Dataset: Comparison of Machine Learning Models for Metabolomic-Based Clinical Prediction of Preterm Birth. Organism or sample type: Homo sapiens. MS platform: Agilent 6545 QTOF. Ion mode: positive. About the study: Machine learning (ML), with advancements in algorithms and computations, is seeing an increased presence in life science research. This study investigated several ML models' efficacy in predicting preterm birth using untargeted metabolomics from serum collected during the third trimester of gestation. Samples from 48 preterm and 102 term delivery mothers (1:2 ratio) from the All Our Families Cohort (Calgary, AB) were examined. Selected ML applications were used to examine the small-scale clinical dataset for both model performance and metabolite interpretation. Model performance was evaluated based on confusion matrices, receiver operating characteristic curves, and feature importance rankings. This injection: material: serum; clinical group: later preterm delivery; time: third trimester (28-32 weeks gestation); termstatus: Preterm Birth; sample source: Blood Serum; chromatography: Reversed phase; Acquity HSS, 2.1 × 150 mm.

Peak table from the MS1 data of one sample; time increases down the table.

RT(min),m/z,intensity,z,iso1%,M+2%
5.22,317.193,1.1e3,-,-,-
5.22,922.877,4.1e2,-,-,-
5.22,263.125,3.6e2,-,-,-
5.22,245.118,2.9e2,-,-,-
5.23,135.044,4.7e2,-,-,-
5.23,405.208,4.2e2,-,-,-
5.23,107.513,3.4e2,-,-,-
5.23,996.588,4.4e2,-,-,-
5.23,265.104,3.4e2,-,-,-
5.23,594.362,2.8e2,-,-,-
5.25,269.136,1.2e3,-,-,-
5.25,316.172,6.4e2,-,-,-
5.25,996.924,3.2e2,-,-,-
5.25,217.107,3.6e2,-,-,-
5.25,736.733,3.5e2,-,-,-
5.26,207.159,1.1e3,-,-,-
5.26,123.057,6.8e2,-,-,-
5.26,728.749,4.5e2,-,-,-
5.26,283.151,3.9e2,-,-,-
5.26,720.766,1.8e3,2,73,-
5.26,283.115,9.0e2,-,-,-
5.26,299.182,6.2e2,-,-,-
5.26,281.135,4.5e2,-,-,-
5.26,428.230,3.9e2,-,-,-
5.26,341.156,3.8e2,-,-,-
5.27,130.122,1.8e3,-,-,-
5.27,725.743,5.7e2,2,65,-
5.27,160.957,3.3e2,-,-,-
5.27,243.120,5.0e2,-,-,-
5.27,731.757,4.8e2,2,62,-
5.27,295.151,4.4e2,-,-,-
5.27,959.565,4.0e2,-,-,-
5.28,386.240,6.7e2,-,-,-
5.28,718.759,5.8e2,-,-,-
5.28,222.110,5.3e2,-,-,-
5.28,329.156,9.8e2,-,-,-
5.28,279.120,8.8e2,-,-,-
5.29,144.062,5.2e2,-,-,-
5.30,206.115,8.5e2,-,-,-
5.30,497.309,5.2e2,-,-,-
5.30,208.131,1.7e3,-,-,-
5.30,231.159,1.6e3,-,-,-
5.30,321.130,5.4e2,-,-,-
5.30,139.112,2.9e2,-,-,-
5.31,253.104,4.1e2,-,-,-
5.31,186.149,4.1e2,-,-,-
5.31,145.035,3.6e2,-,-,-
5.32,261.110,8.5e2,-,-,-
5.32,124.015,2.9e2,-,-,-
5.33,479.281,1.1e3,1,22,-
5.33,291.118,4.4e2,-,-,-
5.34,223.094,9.8e2,-,-,-
5.34,267.157,6.3e2,-,-,-
5.35,231.023,1.5e3,-,-,-
5.35,327.177,4.4e2,-,-,-
5.35,450.242,3.8e2,-,-,-
5.35,449.234,3.5e2,-,-,-
5.36,245.114,5.5e2,-,-,-
5.36,341.156,3.6e2,-,-,-
5.37,325.125,1.3e3,-,-,-
5.37,265.141,4.0e2,-,-,-
5.37,265.104,3.4e2,-,-,-
5.37,163.074,3.6e2,-,-,-
5.38,719.444,3.3e2,-,-,-
5.38,275.088,3.5e2,-,-,-
5.39,943.988,3.6e2,-,-,-
5.39,311.145,3.4e2,-,-,-
5.40,125.541,5.2e2,-,-,-
5.40,472.255,3.8e2,-,-,-
5.41,207.099,1.4e3,-,-,-
5.41,285.131,8.4e2,-,-,-
5.41,218.211,8.2e2,-,-,-
5.41,215.065,8.2e2,-,-,-
5.41,197.117,8.1e2,-,-,-
5.41,272.185,9.7e2,-,-,-
5.41,281.135,4.8e2,-,-,-
5.41,293.135,4.4e2,-,-,-
5.41,111.968,3.7e2,-,-,-
5.42,171.101,3.3e2,-,-,-
5.42,194.087,5.6e2,-,-,-
5.42,179.106,3.3e2,-,-,-
5.43,638.724,8.5e2,2,62,-
5.43,619.751,7.4e2,2,70,-
5.43,197.079,5.4e2,-,-,-
5.43,630.740,4.9e2,2,60,-
5.44,209.048,3.5e2,-,-,-
5.44,237.110,1.1e3,-,-,-
5.44,523.307,7.3e2,-,-,-
5.44,247.086,7.2e2,-,-,-
5.44,101.043,6.9e2,-,-,-
5.45,121.557,4.7e2,-,-,-
5.46,107.070,4.8e2,-,-,-
5.46,145.017,3.5e2,-,-,-
5.46,209.115,9.8e2,-,-,-
5.46,373.182,9.3e2,-,-,-
5.47,425.300,1.2e3,-,-,-
5.47,221.079,2.8e2,-,-,-
5.48,279.120,1.2e3,-,-,-
5.48,223.169,1.0e3,-,-,-
5.48,241.104,5.3e2,-,-,-
5.48,608.377,3.3e2,-,-,-
5.48,227.161,3.6e2,-,-,-
5.49,191.068,8.3e2,-,-,-
5.49,182.190,5.7e2,-,-,-
5.49,406.248,4.3e2,-,-,-
5.49,183.082,3.2e2,-,-,-
5.49,111.968,3.2e2,-,-,-
5.49,145.035,4.1e2,-,-,-
5.49,131.930,3.5e2,-,-,-
5.49,265.140,2.7e2,-,-,-
5.50,343.172,1.4e3,-,-,-
5.50,123.081,4.0e2,-,-,-
5.50,160.957,2.9e2,-,-,-
5.51,273.169,1.2e3,-,-,-
5.51,134.547,1.1e3,-,-,-
5.51,241.204,4.4e2,-,-,-
5.51,171.101,4.1e2,-,-,-
5.51,327.177,3.0e2,-,-,-
5.51,227.125,1.4e3,-,-,-
5.51,227.059,8.5e2,-,-,-
5.51,139.007,4.3e2,-,-,-
5.51,214.144,3.6e2,-,-,-
5.52,233.076,8.2e2,-,-,-
5.52,284.057,3.9e2,-,-,-
5.52,211.094,1.0e3,-,-,-
5.52,375.197,2.8e2,-,-,-
5.54,223.094,9.3e2,-,-,-
5.54,215.127,5.3e2,-,-,-
5.54,497.308,4.4e2,-,-,-
5.54,277.102,4.2e2,-,-,-
5.54,156.560,3.7e2,-,-,-
5.54,91.006,3.6e2,-,-,-
5.54,297.130,2.9e2,-,-,-
5.54,299.182,5.5e2,-,-,-
5.55,272.154,3.4e2,-,-,-
5.55,208.130,3.3e2,-,-,-
5.55,223.130,7.2e2,-,-,-
5.55,225.146,5.6e2,-,-,-
5.55,567.333,5.0e2,-,-,-
5.56,325.161,3.0e2,-,-,-
5.56,124.015,2.8e2,-,-,-
5.57,154.123,3.6e2,-,-,-
5.57,101.060,8.2e2,-,-,-
5.57,208.035,6.0e2,-,-,-
5.58,269.136,1.7e3,-,-,-
5.58,160.991,1.6e3,-,-,-
5.58,202.017,1.5e3,-,-,-
5.58,197.115,8.0e2,-,-,-
5.58,262.987,6.0e2,-,-,-
5.58,234.993,4.8e2,-,-,-
5.58,179.002,4.1e2,-,-,-
5.59,217.990,1.1e3,-,-,-
5.59,309.129,3.2e2,-,-,-
5.59,283.151,1.2e3,-,-,-
5.59,235.154,1.0e3,-,-,-
5.59,239.125,7.8e2,-,-,-
5.59,137.054,5.0e2,-,-,-
5.59,285.130,3.3e2,-,-,-
5.60,281.099,4.1e2,-,-,-
5.62,321.129,3.8e2,-,-,-
5.62,249.109,1.7e3,-,-,-
5.63,351.110,5.1e2,-,-,-
5.63,403.229,3.1e2,-,-,-
5.63,172.028,1.6e3,-,-,-
5.63,221.078,9.0e2,-,-,-
5.63,218.087,8.5e2,-,-,-
5.63,136.056,5.6e2,-,-,-
5.63,217.082,4.7e2,-,-,-
5.63,117.091,4.3e2,-,-,-
5.63,245.174,4.0e2,-,-,-
5.63,209.115,3.1e2,-,-,-
5.64,292.070,1.3e3,-,-,-
5.64,71.085,8.7e2,-,-,-
5.64,161.065,7.4e2,-,-,-
5.64,156.068,6.3e2,-,-,-
5.64,291.051,5.3e2,-,-,-
5.64,345.187,4.8e2,-,-,-
5.64,434.158,3.8e2,-,-,-
5.64,91.006,3.6e2,-,-,-
5.64,109.100,3.3e2,-,-,-
5.64,290.044,3.3e2,-,-,-
5.64,238.142,3.0e2,-,-,-
5.64,465.200,8.0e2,-,-,-
5.64,285.066,7.3e2,-,-,-
5.64,112.991,4.3e2,-,-,-
5.64,198.073,4.3e2,-,-,-
5.64,208.131,3.6e2,-,-,-
5.64,343.066,3.1e2,-,-,-
5.64,419.224,3.0e2,-,-,-
5.65,235.092,1.2e3,-,-,-
5.65,105.033,1.1e3,-,-,-
5.65,265.141,3.2e2,-,-,-
5.65,311.146,3.1e2,-,-,-
5.65,237.146,4.0e2,-,-,-
5.66,275.101,1.3e3,-,-,-
5.66,226.087,9.1e2,-,-,-
5.67,177.089,1.0e3,-,-,-
5.67,293.135,5.0e2,-,-,-
5.67,184.206,4.7e2,-,-,-
5.67,167.117,5.5e2,-,-,-
